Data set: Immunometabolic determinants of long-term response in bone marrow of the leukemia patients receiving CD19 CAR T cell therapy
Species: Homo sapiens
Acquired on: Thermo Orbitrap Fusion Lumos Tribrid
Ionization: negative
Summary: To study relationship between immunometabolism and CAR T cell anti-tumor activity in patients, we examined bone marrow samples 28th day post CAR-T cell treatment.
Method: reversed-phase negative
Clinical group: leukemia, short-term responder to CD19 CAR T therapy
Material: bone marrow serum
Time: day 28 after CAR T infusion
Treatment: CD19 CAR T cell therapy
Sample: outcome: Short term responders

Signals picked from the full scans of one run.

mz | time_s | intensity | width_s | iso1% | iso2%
309.0169 | 533 | 3.5e5 | 56 | - | -
129.9363 | 533 | 2.4e5 | 49 | - | -
547.0041 | 533 | 2.0e5 | 7 | - | -
327.0075 | 533 | 6.9e5 | 53 | - | -
245.0030 | 533 | 6.6e5 | 52 | - | -
261.0156 | 533 | 4.9e5 | 41 | - | -
832.5990 | 533 | 2.3e5 | 4 | - | -
217.0092 | 533 | 1.9e5 | 4 | - | -
350.2102 | 534 | 1.2e6 | 3 | - | -
353.0042 | 534 | 1.0e6 | 63 | - | -
346.9946 | 534 | 1.0e6 | 53 | - | -
295.0012 | 534 | 7.0e5 | 39 | - | -
313.0107 | 534 | 6.2e5 | 53 | - | -
356.9795 | 534 | 2.3e5 | 5 | - | -
525.0004 | 534 | 1.9e5 | 7 | - | -
312.9920 | 534 | 6.8e5 | 41 | - | -
341.0231 | 534 | 4.0e5 | 44 | - | -
379.0009 | 535 | 1.3e6 | 52 | - | -
284.9969 | 536 | 9.1e5 | 72 | - | -
179.0714 | 536 | 4.2e5 | 2 | - | -
306.9824 | 536 | 4.1e5 | 23 | - | -
309.1710 | 536 | 4.0e5 | 2 | - | -
407.0332 | 536 | 3.9e5 | 61 | - | -
535.0419 | 536 | 1.8e5 | 5 | - | -
338.9886 | 537 | 1.2e6 | 19 | - | -
369.1741 | 537 | 4.8e5 | 5 | - | -
178.2961 | 537 | 4.6e5 | 3 | - | -
553.0328 | 537 | 2.1e5 | 21 | - | -
241.1446 | 537 | 2.1e5 | 4 | - | -
402.9845 | 537 | 1.9e5 | 8 | - | -
221.1547 | 537 | 1.0e6 | 2 | - | -
328.9861 | 537 | 3.8e5 | 41 | - | -
367.0395 | 537 | 3.2e5 | 47 | - | -
298.9762 | 538 | 5.4e5 | 7 | - | -
514.2846 | 538 | 4.8e5 | 4 | - | -
134.8946 | 538 | 4.8e5 | 44 | - | -
381.0353 | 538 | 4.6e5 | 45 | - | -
140.9959 | 538 | 2.0e5 | 40 | - | -
325.0099 | 539 | 1.2e6 | 24 | - | -
508.3407 | 539 | 2.1e5 | 13 | - | -
102.9335 | 539 | 1.8e5 | 5 | - | -
353.0239 | 539 | 6.4e5 | 79 | - | -
251.0117 | 539 | 3.9e5 | 42 | - | -
492.9938 | 539 | 1.9e5 | 4 | - | -
299.0130 | 540 | 5.7e5 | 53 | - | -
349.0293 | 540 | 4.8e5 | 45 | - | -
383.0511 | 540 | 3.2e5 | 32 | - | -
575.0362 | 540 | 2.3e5 | 7 | - | -
259.0281 | 540 | 2.0e5 | 3 | - | -
345.0167 | 540 | 7.0e5 | 47 | - | -
309.1016 | 540 | 4.2e5 | 5 | - | -
464.3150 | 540 | 1.9e5 | 3 | - | -
289.1058 | 541 | 1.3e6 | 2 | - | -
298.9944 | 541 | 1.0e6 | 10 | - | -
332.9982 | 541 | 9.5e5 | 64 | - | -
357.0162 | 541 | 8.9e5 | 31 | - | -
263.0119 | 541 | 4.3e5 | 78 | - | -
366.9832 | 541 | 3.7e5 | 35 | - | -
411.0463 | 542 | 3.1e5 | 50 | - | -
283.1913 | 542 | 3.1e5 | 8 | - | -
549.0385 | 542 | 2.2e5 | 5 | - | -
529.2058 | 542 | 9.8e5 | 2 | - | -
321.1475 | 542 | 7.9e5 | 5 | - | -
369.0354 | 542 | 7.7e5 | 51 | - | -
268.9853 | 542 | 7.5e5 | 47 | - | -
363.0273 | 542 | 4.5e5 | 106 | - | -
334.9772 | 542 | 3.9e5 | 18 | - | -
187.1340 | 542 | 3.1e5 | 7 | - | -
309.1710 | 543 | 1.2e6 | 3 | - | -
232.9843 | 543 | 7.6e5 | 11 | - | -
327.0261 | 543 | 3.6e5 | 67 | - | -
243.0061 | 543 | 3.3e5 | 89 | - | -
143.0714 | 543 | 2.1e5 | 64 | - | -
222.0485 | 543 | 7.9e5 | 2 | - | -
347.0137 | 543 | 7.6e5 | 44 | - | -
555.0094 | 544 | 1.8e5 | 3 | - | -
337.0099 | 545 | 1.1e6 | 37 | - | -
178.2954 | 545 | 5.2e5 | 9 | - | -
573.0195 | 545 | 3.0e5 | 11 | - | -
535.0419 | 545 | 2.4e5 | 7 | - | -
269.0215 | 545 | 2.2e5 | 4 | - | -
370.9948 | 546 | 9.8e5 | 40 | - | -
377.0045 | 546 | 9.3e5 | 47 | - | -
317.0039 | 546 | 8.9e5 | 60 | - | -
350.9888 | 546 | 8.0e5 | 40 | - | -
401.0419 | 546 | 6.2e5 | 52 | - | -
385.0300 | 546 | 5.7e5 | 69 | - | -
509.0436 | 546 | 4.2e5 | 68 | - | -
464.3150 | 546 | 2.2e5 | 3 | - | -
564.3307 | 546 | 2.1e5 | 5 | - | -
423.0463 | 546 | 1.8e5 | 4 | - | -
343.0006 | 546 | 1.3e6 | 25 | - | -
322.9943 | 546 | 1.2e6 | 35 | - | -
236.9958 | 546 | 8.2e5 | 49 | - | -
382.9952 | 546 | 8.1e5 | 49 | - | -
367.0197 | 546 | 7.0e5 | 61 | - | -
359.0139 | 546 | 6.9e5 | 49 | - | -
417.0367 | 546 | 4.9e5 | 63 | - | -
285.2070 | 546 | 4.3e5 | 4 | - | -
351.0259 | 546 | 3.7e5 | 45 | - | -
